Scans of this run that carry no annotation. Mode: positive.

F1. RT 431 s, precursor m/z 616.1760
616.1747 Th, 100
614.1803 Th, 6
559.1641 Th, 2
558.1653 Th, 17
557.1625 Th, 40
556.1685 Th, 2
555.1655 Th, 3
543.1487 Th, 1
498.1489 Th, 3

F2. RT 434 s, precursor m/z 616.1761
616.1760 Th, 100
614.1806 Th, 6
559.1666 Th, 3
558.1651 Th, 17
557.1633 Th, 39
555.1676 Th, 3
543.1452 Th, 1
498.1491 Th, 3

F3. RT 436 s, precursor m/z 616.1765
616.1767 Th, 100
614.1800 Th, 5
559.1680 Th, 3
558.1657 Th, 16
557.1633 Th, 46
555.1666 Th, 3
498.1494 Th, 4

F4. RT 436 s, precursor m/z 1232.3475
1232.3446 Th, 30
617.1787 Th, 17
616.1707 Th, 68
615.1679 Th, 100
613.1711 Th, 8
572.1815 Th, 10
571.1785 Th, 23
136.0753 Th, 6
129.1008 Th, 11
120.0808 Th, 11

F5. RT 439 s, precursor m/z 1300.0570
907.4832 Th, 53
616.1705 Th, 100
517.2952 Th, 37
388.2466 Th, 36
317.2158 Th, 51
204.1341 Th, 59
183.1476 Th, 41
136.0765 Th, 67
129.1034 Th, 91
120.0817 Th, 58

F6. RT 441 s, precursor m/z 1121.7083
907.4825 Th, 38
794.4044 Th, 47
326.1699 Th, 100
314.1159 Th, 36
284.1955 Th, 32
244.0915 Th, 48
204.1335 Th, 40
136.0747 Th, 58
129.1017 Th, 33
120.0809 Th, 52

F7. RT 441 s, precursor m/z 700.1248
672.1331 Th, 48
260.1074 Th, 37
238.1174 Th, 33
229.0967 Th, 32
226.1259 Th, 32
159.0912 Th, 100
136.0740 Th, 79
129.1012 Th, 100
120.0813 Th, 40
110.0712 Th, 40

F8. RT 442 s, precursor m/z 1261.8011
1020.5694 Th, 47
907.4841 Th, 63
794.4003 Th, 87
741.3198 Th, 49
631.3419 Th, 54
454.2288 Th, 58
326.1702 Th, 100
314.1171 Th, 48
204.1338 Th, 72
183.1479 Th, 57

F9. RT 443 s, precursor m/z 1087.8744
616.1757 Th, 58
418.1952 Th, 41
403.1624 Th, 39
370.2120 Th, 39
240.1316 Th, 51
229.1110 Th, 39
227.1048 Th, 41
129.1021 Th, 100
120.0812 Th, 67
110.0692 Th, 39

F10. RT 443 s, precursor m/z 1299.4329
1020.5673 Th, 32
616.1718 Th, 100
366.1368 Th, 34
290.1295 Th, 45
286.1503 Th, 34
284.1206 Th, 33
244.0884 Th, 32
136.0735 Th, 42
129.0993 Th, 67
120.0788 Th, 48

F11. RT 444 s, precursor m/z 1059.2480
676.0166 Th, 48
675.6796 Th, 55
652.3325 Th, 40
651.9991 Th, 38
328.1594 Th, 37
271.1389 Th, 49
230.1138 Th, 34
200.1036 Th, 100
136.0751 Th, 34
129.1015 Th, 68

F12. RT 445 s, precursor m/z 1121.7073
1020.5696 Th, 65
794.4035 Th, 76
454.2285 Th, 77
326.1688 Th, 100
315.1284 Th, 60
314.1172 Th, 72
244.0911 Th, 67
183.1482 Th, 71
136.0749 Th, 86
120.0808 Th, 75

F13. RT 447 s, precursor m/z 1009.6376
907.4890 Th, 51
794.4027 Th, 60
326.1692 Th, 72
315.1278 Th, 48
244.0919 Th, 60
204.1332 Th, 44
183.1484 Th, 72
136.0748 Th, 100
129.1014 Th, 56
120.0802 Th, 90

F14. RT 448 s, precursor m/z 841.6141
794.4064 Th, 30
326.1689 Th, 35
315.1264 Th, 30
284.1961 Th, 35
244.0924 Th, 43
183.1495 Th, 33
136.0750 Th, 100
129.1014 Th, 98
120.0802 Th, 82
110.0709 Th, 41

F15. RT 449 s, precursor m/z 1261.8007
1020.5678 Th, 38
794.4026 Th, 56
741.3265 Th, 43
631.3384 Th, 36
326.1708 Th, 100
314.1148 Th, 40
204.1326 Th, 40
136.0749 Th, 34
129.1019 Th, 42
120.0797 Th, 42

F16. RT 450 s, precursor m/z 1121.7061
794.4022 Th, 100
525.2658 Th, 54
326.1710 Th, 83
315.1285 Th, 90
314.1164 Th, 54
244.0941 Th, 62
183.1485 Th, 49
136.0753 Th, 86
129.1015 Th, 77
120.0803 Th, 96

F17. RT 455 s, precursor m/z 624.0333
622.0294 Th, 100
558.0154 Th, 4
540.0051 Th, 12
477.9883 Th, 5

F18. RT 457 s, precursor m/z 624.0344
622.0295 Th, 100
558.0151 Th, 4
540.0056 Th, 13
477.9882 Th, 5
455.9851 Th, 3
393.9688 Th, 4

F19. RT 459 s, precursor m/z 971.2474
732.3779 Th, 39
652.6768 Th, 41
651.9998 Th, 39
244.0907 Th, 54
240.0951 Th, 48
200.1006 Th, 100
173.0889 Th, 45
169.0962 Th, 44
129.1015 Th, 91
120.0801 Th, 44

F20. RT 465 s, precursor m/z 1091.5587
913.4641 Th, 43
676.0104 Th, 46
675.6789 Th, 49
652.3281 Th, 48
652.0026 Th, 69
342.1746 Th, 44
271.1370 Th, 48
257.1234 Th, 64
200.1016 Th, 100
129.1024 Th, 80

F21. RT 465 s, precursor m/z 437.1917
437.1916 Th, 100
403.2341 Th, 7
329.0917 Th, 7
281.1854 Th, 7
255.0504 Th, 7
206.0509 Th, 8
184.0741 Th, 7
177.0391 Th, 7
162.0136 Th, 7
141.9568 Th, 7

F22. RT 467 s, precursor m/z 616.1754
616.1741 Th, 100
614.1851 Th, 7
559.1639 Th, 5
558.1624 Th, 18
557.1611 Th, 44
498.1550 Th, 4
437.1803 Th, 3
299.8752 Th, 2
292.0896 Th, 2
156.0478 Th, 2

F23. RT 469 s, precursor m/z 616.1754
616.1747 Th, 100
614.1785 Th, 5
561.1957 Th, 3
559.1760 Th, 4
558.1669 Th, 12
558.0139 Th, 3
557.1611 Th, 33
555.1680 Th, 6
499.1561 Th, 3
437.2607 Th, 2

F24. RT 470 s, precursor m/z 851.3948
439.1962 Th, 6
438.1956 Th, 29
437.1923 Th, 100
200.1403 Th, 4
159.0907 Th, 5
136.0744 Th, 7
129.1015 Th, 11
120.0802 Th, 7
110.0714 Th, 4

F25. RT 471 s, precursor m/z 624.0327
622.0291 Th, 100
558.0157 Th, 5
540.0054 Th, 13
477.9884 Th, 6
475.9923 Th, 3
393.9704 Th, 4

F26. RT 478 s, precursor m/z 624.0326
622.0296 Th, 100
558.0153 Th, 4
540.0050 Th, 13
477.9874 Th, 5
393.9692 Th, 4

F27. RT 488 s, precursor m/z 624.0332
622.0290 Th, 100
558.0145 Th, 4
540.0049 Th, 12
477.9879 Th, 5
393.9685 Th, 4

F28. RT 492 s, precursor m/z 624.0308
622.0292 Th, 100
558.0150 Th, 4
540.0054 Th, 13
477.9878 Th, 5
475.9918 Th, 4
455.9857 Th, 3
393.9685 Th, 4

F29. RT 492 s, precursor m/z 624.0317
622.0288 Th, 100
558.0146 Th, 4
540.0043 Th, 12
477.9874 Th, 5
393.9695 Th, 4

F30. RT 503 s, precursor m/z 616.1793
616.1743 Th, 100
614.1651 Th, 23
558.1684 Th, 21
557.1600 Th, 77
470.1529 Th, 14
452.1402 Th, 28
426.1477 Th, 15
424.1440 Th, 17
283.0217 Th, 15
280.0705 Th, 15

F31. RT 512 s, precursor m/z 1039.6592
1039.6594 Th, 23
544.3325 Th, 46
542.3163 Th, 41
520.3342 Th, 51
519.3190 Th, 22
518.3153 Th, 45
496.3346 Th, 31
459.2431 Th, 24
184.0706 Th, 100
104.1066 Th, 22

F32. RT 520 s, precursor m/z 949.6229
498.3455 Th, 4
497.3420 Th, 26
496.3393 Th, 100
478.3270 Th, 5
184.0728 Th, 23
104.1067 Th, 12

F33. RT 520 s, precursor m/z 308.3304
308.3287 Th, 17
240.0972 Th, 18
209.9342 Th, 16
184.0721 Th, 100
180.9559 Th, 22
162.9454 Th, 22
154.9419 Th, 21
136.9297 Th, 19
112.9907 Th, 26
104.1077 Th, 24

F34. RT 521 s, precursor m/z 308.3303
210.9670 Th, 32
198.9665 Th, 26
184.0723 Th, 100
181.0244 Th, 25
163.0220 Th, 24
162.9451 Th, 33
136.9294 Th, 22
125.0002 Th, 22
112.9907 Th, 66
104.1085 Th, 38

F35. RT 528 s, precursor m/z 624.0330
622.0292 Th, 100
558.0155 Th, 4
540.0051 Th, 11
477.9885 Th, 4
475.9915 Th, 3

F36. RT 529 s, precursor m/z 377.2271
332.1464 Th, 7
228.1600 Th, 9
212.1089 Th, 7
185.0726 Th, 4
184.0725 Th, 100
180.1376 Th, 5
166.0621 Th, 12
154.1222 Th, 7
124.9983 Th, 15
119.0854 Th, 5

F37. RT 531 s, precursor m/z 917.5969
481.3112 Th, 18
480.3067 Th, 66
462.2965 Th, 20
439.2996 Th, 14
438.2965 Th, 55
419.2535 Th, 11
340.2944 Th, 16
339.2885 Th, 100
266.2841 Th, 23
216.0632 Th, 12

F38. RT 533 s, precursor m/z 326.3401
251.0707 Th, 45
224.0816 Th, 23
223.0741 Th, 77
196.0850 Th, 17
195.0781 Th, 50
194.0707 Th, 24
177.0676 Th, 23
168.0913 Th, 18
167.0842 Th, 100
152.0574 Th, 15

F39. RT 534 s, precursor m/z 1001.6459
524.3601 Th, 5
523.3540 Th, 33
522.3505 Th, 100
504.3398 Th, 4
480.3415 Th, 3
339.2857 Th, 5
184.0712 Th, 24
104.1061 Th, 11

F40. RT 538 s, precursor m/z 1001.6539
544.3370 Th, 10
523.3566 Th, 35
522.3533 Th, 100
518.3180 Th, 11
510.3476 Th, 8
496.3339 Th, 11
459.2419 Th, 12
184.0715 Th, 20
129.1015 Th, 10
104.1065 Th, 13

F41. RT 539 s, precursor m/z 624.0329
622.0289 Th, 100
558.0153 Th, 4
540.0048 Th, 14
477.9878 Th, 6
455.9853 Th, 3
393.9695 Th, 3

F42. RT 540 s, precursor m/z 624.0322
622.0289 Th, 100
558.0146 Th, 5
540.0049 Th, 12
477.9866 Th, 6
475.9920 Th, 3
393.9695 Th, 4

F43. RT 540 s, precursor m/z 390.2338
318.9851 Th, 15
318.8147 Th, 12
276.9811 Th, 14
210.1446 Th, 15
185.0741 Th, 13
184.0724 Th, 100
180.1402 Th, 22
157.8382 Th, 13
125.0004 Th, 18
100.9712 Th, 13

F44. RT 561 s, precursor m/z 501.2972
477.2263 Th, 14
462.2654 Th, 9
461.2624 Th, 100
443.2509 Th, 16
364.9685 Th, 7
342.3068 Th, 6
341.3023 Th, 43
308.9470 Th, 14
195.0028 Th, 11
120.9646 Th, 10

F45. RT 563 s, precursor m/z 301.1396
228.9761 Th, 36
221.1046 Th, 27
210.9665 Th, 28
192.9574 Th, 50
154.9409 Th, 37
153.0027 Th, 21
137.0074 Th, 29
136.9311 Th, 100
121.0124 Th, 32
118.9190 Th, 28

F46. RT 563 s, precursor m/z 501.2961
496.2412 Th, 8
462.2620 Th, 13
461.2608 Th, 100
443.2520 Th, 18
381.2957 Th, 6
341.3036 Th, 40
326.9582 Th, 7
195.0029 Th, 16
184.0786 Th, 11
166.9051 Th, 6

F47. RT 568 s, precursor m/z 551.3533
551.3536 Th, 100
548.3931 Th, 8
506.3656 Th, 10
461.2662 Th, 11
367.3209 Th, 7
341.3060 Th, 8
185.0749 Th, 7
184.0711 Th, 92
155.0090 Th, 7
124.9981 Th, 12

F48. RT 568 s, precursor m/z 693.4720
693.4736 Th, 100
370.9987 Th, 10
366.4109 Th, 11
356.8401 Th, 10
342.9275 Th, 10
341.3078 Th, 12
319.2259 Th, 11
184.0725 Th, 15
98.9797 Th, 10
81.9454 Th, 11

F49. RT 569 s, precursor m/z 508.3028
464.3012 Th, 27
377.3700 Th, 30
368.3204 Th, 30
367.3204 Th, 100
342.3052 Th, 31
339.2860 Th, 92
337.2673 Th, 27
184.0710 Th, 67
177.1289 Th, 28
139.1113 Th, 30

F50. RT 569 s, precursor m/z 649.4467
649.4457 Th, 100
572.6916 Th, 8
375.2523 Th, 15
371.1592 Th, 10
325.0743 Th, 7
219.1253 Th, 7
185.0759 Th, 7
184.0667 Th, 10
153.0991 Th, 7
129.0964 Th, 7

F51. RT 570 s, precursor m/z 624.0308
622.0290 Th, 100
558.0154 Th, 5
540.0046 Th, 12
477.9879 Th, 6

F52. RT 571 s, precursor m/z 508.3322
508.3324 Th, 76
381.1805 Th, 15
369.3277 Th, 11
368.3232 Th, 44
367.3172 Th, 100
339.2805 Th, 21
337.3164 Th, 11
336.3256 Th, 23
301.1420 Th, 11
184.0716 Th, 14

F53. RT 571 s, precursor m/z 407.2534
340.9795 Th, 10
311.1315 Th, 10
239.8216 Th, 9
239.1449 Th, 9
169.0245 Th, 100
149.0205 Th, 9
131.0461 Th, 8
130.0694 Th, 9
112.9993 Th, 54
94.9924 Th, 16

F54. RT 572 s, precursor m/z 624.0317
622.0288 Th, 100
558.0152 Th, 4
540.0056 Th, 13
477.9875 Th, 5
475.9912 Th, 3

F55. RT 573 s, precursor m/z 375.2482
375.2493 Th, 100
327.3072 Th, 11
283.9821 Th, 16
270.2366 Th, 11
226.0050 Th, 12
184.0677 Th, 11
179.9469 Th, 11
174.0839 Th, 11
171.1043 Th, 11
131.0006 Th, 10

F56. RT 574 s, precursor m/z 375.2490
375.2509 Th, 100
313.2090 Th, 13
270.2570 Th, 13
257.1116 Th, 13
221.9296 Th, 13
213.1145 Th, 13
137.1246 Th, 13
136.9361 Th, 12
107.0462 Th, 12
95.0835 Th, 16

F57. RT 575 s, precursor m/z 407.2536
327.1707 Th, 5
215.9912 Th, 6
196.0007 Th, 5
170.0286 Th, 10
169.0256 Th, 100
157.0128 Th, 6
132.0196 Th, 6
129.0536 Th, 6
112.9993 Th, 64
94.9866 Th, 5

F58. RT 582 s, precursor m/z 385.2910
385.2902 Th, 100
326.3478 Th, 12
289.8541 Th, 8
285.2632 Th, 10
284.2385 Th, 10
272.8845 Th, 8
262.8904 Th, 7
184.0702 Th, 7
137.1316 Th, 8
102.0367 Th, 8

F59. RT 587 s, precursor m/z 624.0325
622.0288 Th, 100
558.0152 Th, 4
540.0051 Th, 14
477.9882 Th, 5
393.9705 Th, 3

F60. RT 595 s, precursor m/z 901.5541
474.2597 Th, 14
473.2637 Th, 14
434.2767 Th, 18
433.2693 Th, 48
340.2931 Th, 47
339.2860 Th, 79
265.2471 Th, 15
187.0345 Th, 24
169.0239 Th, 100
120.0805 Th, 15

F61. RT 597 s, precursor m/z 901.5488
433.2695 Th, 11
340.2924 Th, 20
339.2875 Th, 66
201.1229 Th, 9
188.0352 Th, 9
187.0352 Th, 13
169.0246 Th, 100
136.0756 Th, 11
120.0817 Th, 9
112.9979 Th, 9

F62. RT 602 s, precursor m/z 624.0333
622.0289 Th, 100
558.0132 Th, 4
540.0049 Th, 13
477.9879 Th, 5
475.9922 Th, 3
393.9696 Th, 4

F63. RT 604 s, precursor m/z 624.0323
622.0283 Th, 100
558.0157 Th, 4
540.0043 Th, 13
477.9878 Th, 5
475.9919 Th, 3
393.9691 Th, 3

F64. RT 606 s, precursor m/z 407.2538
351.1255 Th, 10
215.1883 Th, 11
208.9648 Th, 10
169.0251 Th, 100
163.0143 Th, 9
153.0232 Th, 9
150.1378 Th, 9
113.9341 Th, 10
112.9993 Th, 86
95.0855 Th, 11

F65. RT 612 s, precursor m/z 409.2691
283.1083 Th, 11
238.0691 Th, 10
187.0334 Th, 8
170.0278 Th, 11
169.0257 Th, 85
168.8057 Th, 8
136.0559 Th, 7
127.9899 Th, 9
112.9993 Th, 100
94.9962 Th, 8

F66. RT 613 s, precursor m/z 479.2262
479.2275 Th, 100
476.2762 Th, 8
412.9917 Th, 8
386.4599 Th, 9
297.0729 Th, 9
296.2991 Th, 7
210.9725 Th, 7
125.0609 Th, 7
109.1023 Th, 8
94.9168 Th, 8

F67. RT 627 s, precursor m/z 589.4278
589.4271 Th, 100
497.2332 Th, 8
339.2235 Th, 8
333.3185 Th, 9
306.2769 Th, 8
304.9286 Th, 8
285.1992 Th, 9
227.0593 Th, 8
212.1016 Th, 8
207.0499 Th, 8

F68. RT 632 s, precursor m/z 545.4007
545.4014 Th, 100
389.3257 Th, 9
386.1631 Th, 9
350.7758 Th, 8
347.2443 Th, 8
343.0381 Th, 8
313.1966 Th, 8
281.9825 Th, 9
135.0862 Th, 8
133.0631 Th, 8

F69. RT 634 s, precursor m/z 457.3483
457.3478 Th, 100
381.0708 Th, 5
373.0424 Th, 5
343.1891 Th, 6
325.1889 Th, 5
273.3313 Th, 6
238.9667 Th, 5
191.0071 Th, 5
169.0265 Th, 12
112.9983 Th, 8

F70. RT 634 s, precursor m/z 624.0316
622.0284 Th, 100
558.0170 Th, 5
540.0048 Th, 15
477.9883 Th, 6
475.9925 Th, 4
455.9861 Th, 4
393.9698 Th, 3

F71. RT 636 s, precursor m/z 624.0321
622.0288 Th, 100
558.0170 Th, 4
540.0060 Th, 12
477.9886 Th, 6
475.9925 Th, 3
393.9701 Th, 3

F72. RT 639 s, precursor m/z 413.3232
413.3220 Th, 100
411.3453 Th, 10
376.3167 Th, 7
250.1724 Th, 7
233.1610 Th, 7
175.1451 Th, 7
166.9848 Th, 7
155.0933 Th, 7
112.9983 Th, 9
103.9653 Th, 6

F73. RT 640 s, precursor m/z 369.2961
369.2953 Th, 100
325.3179 Th, 6
311.2903 Th, 11
189.0013 Th, 8
176.9834 Th, 6
173.0143 Th, 6
165.1124 Th, 6
141.0204 Th, 7
124.9720 Th, 6
101.9764 Th, 6

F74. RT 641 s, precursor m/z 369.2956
369.2971 Th, 100
347.1812 Th, 10
327.2287 Th, 14
292.8635 Th, 8
267.1608 Th, 8
229.0633 Th, 9
191.0427 Th, 8
174.9891 Th, 10
158.9940 Th, 21
149.0924 Th, 10

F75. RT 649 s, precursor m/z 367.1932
367.1950 Th, 100
324.3722 Th, 13
323.2240 Th, 17
321.2722 Th, 13
192.0442 Th, 12
189.1572 Th, 13
177.1290 Th, 12
159.1170 Th, 21
131.0825 Th, 13
105.0708 Th, 12

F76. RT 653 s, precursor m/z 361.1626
191.0079 Th, 71
185.0077 Th, 82
170.9924 Th, 75
169.0130 Th, 91
166.9983 Th, 87
154.9970 Th, 81
151.0012 Th, 86
150.9786 Th, 78
140.9831 Th, 87
130.9983 Th, 100

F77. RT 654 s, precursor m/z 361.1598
211.0198 Th, 60
185.0074 Th, 100
174.9863 Th, 57
170.9901 Th, 57
169.0119 Th, 47
166.9994 Th, 47
157.0114 Th, 50
154.9948 Th, 67
140.9824 Th, 59
130.9965 Th, 66

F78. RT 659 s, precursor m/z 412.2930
377.3174 Th, 41
376.3159 Th, 100
334.1646 Th, 12
286.8970 Th, 12
252.0749 Th, 11
235.0739 Th, 11
200.0847 Th, 11
190.0549 Th, 10
132.9942 Th, 12
112.9998 Th, 17

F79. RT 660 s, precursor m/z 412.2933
394.2279 Th, 13
377.3199 Th, 22
376.3647 Th, 10
376.3177 Th, 100
352.2590 Th, 10
337.1707 Th, 9
254.2890 Th, 10
215.1826 Th, 10
194.1877 Th, 10
102.0808 Th, 9

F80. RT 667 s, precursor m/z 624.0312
622.0292 Th, 100
558.0159 Th, 5
540.0045 Th, 12
477.9882 Th, 6
475.9935 Th, 3
393.9694 Th, 3

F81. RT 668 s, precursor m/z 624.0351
622.0315 Th, 100
558.0170 Th, 4
540.0068 Th, 12
477.9894 Th, 4
475.9945 Th, 3

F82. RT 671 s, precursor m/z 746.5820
606.5493 Th, 33
605.5494 Th, 35
455.2206 Th, 12
274.1677 Th, 12
260.1943 Th, 12
184.0736 Th, 100
159.0925 Th, 17
143.1202 Th, 12
129.1007 Th, 21
98.9881 Th, 12

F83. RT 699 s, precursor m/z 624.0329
622.0290 Th, 100
558.0153 Th, 4
540.0046 Th, 13
477.9882 Th, 5
475.9920 Th, 3

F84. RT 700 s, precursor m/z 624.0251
622.0215 Th, 100
558.0075 Th, 5
539.9978 Th, 13
477.9818 Th, 5
455.9824 Th, 3
393.9654 Th, 4

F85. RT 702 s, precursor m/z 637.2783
637.2766 Th, 39
582.2186 Th, 58
581.2169 Th, 100
525.1569 Th, 52
469.0940 Th, 9
449.1220 Th, 8
393.0682 Th, 57
337.0107 Th, 48
239.0383 Th, 10
148.1128 Th, 9

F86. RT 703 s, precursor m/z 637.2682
637.2665 Th, 38
582.2112 Th, 27
581.2090 Th, 100
526.1501 Th, 17
525.1475 Th, 38
469.0905 Th, 11
393.0633 Th, 51
337.0044 Th, 38
239.0329 Th, 9
147.1067 Th, 9

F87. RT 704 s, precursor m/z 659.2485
659.2491 Th, 100
639.2940 Th, 3
616.1321 Th, 4
584.2181 Th, 4
534.1863 Th, 3
529.3231 Th, 3
467.7469 Th, 3
381.8647 Th, 3
380.2414 Th, 3
310.1403 Th, 3

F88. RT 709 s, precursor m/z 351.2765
351.2760 Th, 100
349.2655 Th, 15
333.2708 Th, 16
306.2704 Th, 17
305.2713 Th, 13
179.1369 Th, 15
149.1253 Th, 20
145.0930 Th, 11
133.0976 Th, 19
107.0851 Th, 22

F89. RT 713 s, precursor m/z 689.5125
689.5108 Th, 100
667.9730 Th, 11
536.0551 Th, 12
427.3994 Th, 13
400.7394 Th, 10
360.9982 Th, 12
304.1143 Th, 10
264.2692 Th, 9
151.0804 Th, 12
129.1066 Th, 12

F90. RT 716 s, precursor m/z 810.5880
810.5888 Th, 12
808.5646 Th, 5
627.5154 Th, 6
625.5141 Th, 4
185.0739 Th, 12
184.0712 Th, 100
146.9794 Th, 4

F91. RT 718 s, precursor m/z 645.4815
645.4822 Th, 100
504.1535 Th, 10
440.2206 Th, 12
391.0494 Th, 10
317.1281 Th, 10
291.8580 Th, 10
273.9467 Th, 10
202.0699 Th, 10
138.0138 Th, 13
129.1019 Th, 10

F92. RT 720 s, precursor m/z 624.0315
622.0286 Th, 100
558.0140 Th, 4
540.0039 Th, 11
477.9883 Th, 5

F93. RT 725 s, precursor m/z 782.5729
782.5738 Th, 12
724.5035 Th, 4
723.4943 Th, 12
600.5044 Th, 3
599.5045 Th, 12
577.5187 Th, 6
184.0743 Th, 100
146.9819 Th, 16

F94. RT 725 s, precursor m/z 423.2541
359.2097 Th, 77
199.0256 Th, 65
189.0072 Th, 100
184.9852 Th, 99
176.9859 Th, 66
174.9922 Th, 95
173.0105 Th, 100
170.9955 Th, 92
158.9959 Th, 91
142.9986 Th, 71

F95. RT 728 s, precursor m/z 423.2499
341.1955 Th, 41
199.0002 Th, 43
189.0045 Th, 100
185.0088 Th, 44
184.9845 Th, 49
181.0507 Th, 56
177.0047 Th, 40
174.9885 Th, 61
173.0089 Th, 74
170.9952 Th, 56

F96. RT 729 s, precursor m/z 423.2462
359.2010 Th, 59
341.1947 Th, 82
199.0244 Th, 62
189.0046 Th, 66
185.0072 Th, 82
181.0509 Th, 72
174.9898 Th, 75
173.0090 Th, 100
170.9918 Th, 73
158.9928 Th, 75

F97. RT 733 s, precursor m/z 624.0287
622.0252 Th, 100
558.0124 Th, 4
540.0022 Th, 13
477.9847 Th, 6
475.9904 Th, 3
455.9833 Th, 4
393.9664 Th, 4

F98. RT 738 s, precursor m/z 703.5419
703.5383 Th, 100
389.9661 Th, 13
339.2168 Th, 12
336.1740 Th, 11
313.2764 Th, 12
238.1314 Th, 12
202.0235 Th, 15
185.0728 Th, 13
184.0753 Th, 52
175.0841 Th, 12

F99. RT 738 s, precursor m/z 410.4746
410.4756 Th, 100
359.2565 Th, 10
298.1156 Th, 9
265.0898 Th, 10
175.9953 Th, 9
174.9889 Th, 12
171.0310 Th, 10
160.9848 Th, 9
123.1337 Th, 9
113.0051 Th, 24

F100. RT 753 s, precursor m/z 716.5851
537.5112 Th, 9
520.5145 Th, 9
519.5096 Th, 19
518.5044 Th, 25
282.2849 Th, 14
272.2639 Th, 10
265.2801 Th, 26
264.2755 Th, 100
252.2749 Th, 18
184.0777 Th, 46

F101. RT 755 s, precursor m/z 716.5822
537.5181 Th, 10
536.5175 Th, 21
519.5056 Th, 12
518.5044 Th, 24
282.2837 Th, 11
272.2616 Th, 8
265.2779 Th, 22
264.2738 Th, 100
252.2734 Th, 19
184.0774 Th, 25

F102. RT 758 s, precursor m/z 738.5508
738.5519 Th, 100
735.5760 Th, 4
618.5845 Th, 2
427.1057 Th, 3
414.2374 Th, 2
186.0781 Th, 6
185.0766 Th, 12
184.0736 Th, 42
170.1057 Th, 2
125.0008 Th, 2

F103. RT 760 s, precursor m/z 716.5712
698.5616 Th, 8
536.5071 Th, 17
520.5083 Th, 9
519.5004 Th, 11
518.4965 Th, 26
506.4966 Th, 9
282.2809 Th, 16
265.2736 Th, 21
264.2705 Th, 100
252.2706 Th, 27

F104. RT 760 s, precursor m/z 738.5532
738.5534 Th, 100
735.5803 Th, 4
720.5293 Th, 2
697.3746 Th, 2
484.3309 Th, 4
364.2640 Th, 2
314.9291 Th, 2
313.2980 Th, 2
185.0772 Th, 6
184.0737 Th, 34

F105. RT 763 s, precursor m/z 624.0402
624.0375 Th, 3
622.0349 Th, 100
558.0204 Th, 4
540.0098 Th, 13
477.9925 Th, 5
475.9962 Th, 3
393.9738 Th, 3

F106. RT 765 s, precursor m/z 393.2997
393.3002 Th, 23
281.1735 Th, 11
264.2708 Th, 23
203.0216 Th, 14
184.0730 Th, 13
174.9930 Th, 15
173.0089 Th, 20
157.0184 Th, 12
150.0283 Th, 16
149.0238 Th, 100

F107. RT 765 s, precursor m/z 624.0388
622.0347 Th, 100
558.0202 Th, 4
540.0100 Th, 12
477.9931 Th, 5
393.9734 Th, 4

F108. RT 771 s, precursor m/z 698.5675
683.5797 Th, 7
682.5717 Th, 13
521.5271 Th, 6
520.5148 Th, 17
282.2811 Th, 33
272.2687 Th, 6
265.2774 Th, 23
264.2718 Th, 100
256.2702 Th, 7
252.2700 Th, 29

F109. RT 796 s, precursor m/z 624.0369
622.0328 Th, 100
558.0192 Th, 4
540.0087 Th, 15
477.9911 Th, 7
475.9951 Th, 4
455.9893 Th, 3
413.9805 Th, 3

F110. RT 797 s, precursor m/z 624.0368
622.0336 Th, 100
558.0192 Th, 5
540.0085 Th, 13
477.9911 Th, 5
475.9977 Th, 4
455.9904 Th, 3
393.9731 Th, 3

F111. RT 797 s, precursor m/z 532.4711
532.4727 Th, 100
489.5150 Th, 9
485.3984 Th, 8
479.3693 Th, 8
306.9860 Th, 8
258.9240 Th, 8
173.1346 Th, 7
172.0039 Th, 8
159.0254 Th, 8
133.1008 Th, 7

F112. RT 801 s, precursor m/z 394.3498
394.3498 Th, 100
324.2624 Th, 1
323.2628 Th, 3
322.2551 Th, 2
282.2299 Th, 1
135.0996 Th, 1
134.0972 Th, 16

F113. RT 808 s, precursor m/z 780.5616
780.5605 Th, 18
722.4882 Th, 6
721.4856 Th, 15
598.4955 Th, 7
597.4919 Th, 17
576.5134 Th, 4
575.5089 Th, 9
185.0784 Th, 4
184.0757 Th, 100
146.9836 Th, 27

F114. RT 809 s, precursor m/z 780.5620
780.5622 Th, 22
722.4891 Th, 7
721.4867 Th, 16
598.4950 Th, 8
597.4916 Th, 19
576.5139 Th, 3
575.5099 Th, 11
185.0790 Th, 4
184.0757 Th, 100
146.9837 Th, 33

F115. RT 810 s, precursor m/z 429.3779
429.3764 Th, 21
234.1565 Th, 15
191.1096 Th, 13
185.0735 Th, 15
178.1330 Th, 12
178.1004 Th, 16
177.0928 Th, 34
175.1111 Th, 17
165.0934 Th, 100
149.0965 Th, 28

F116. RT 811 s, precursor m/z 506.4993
395.3795 Th, 12
363.1669 Th, 11
277.9623 Th, 11
268.2737 Th, 29
264.2655 Th, 19
251.2599 Th, 20
250.2544 Th, 100
240.1548 Th, 12
239.2582 Th, 13
236.2370 Th, 21

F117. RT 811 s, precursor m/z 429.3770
429.3801 Th, 15
233.1544 Th, 13
205.1245 Th, 12
204.1131 Th, 12
191.1083 Th, 36
187.1110 Th, 14
184.0723 Th, 15
177.0925 Th, 14
165.0930 Th, 100
163.1104 Th, 19

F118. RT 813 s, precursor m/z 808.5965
808.5949 Th, 7
806.5756 Th, 12
748.5106 Th, 4
747.5021 Th, 5
746.4910 Th, 4
623.5099 Th, 12
622.4930 Th, 4
185.0781 Th, 9
184.0757 Th, 100
146.9842 Th, 19

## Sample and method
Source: Homo sapiens
MS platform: maXis
Material: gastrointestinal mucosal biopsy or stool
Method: aqueous extract, maXis
Project: Human dataset
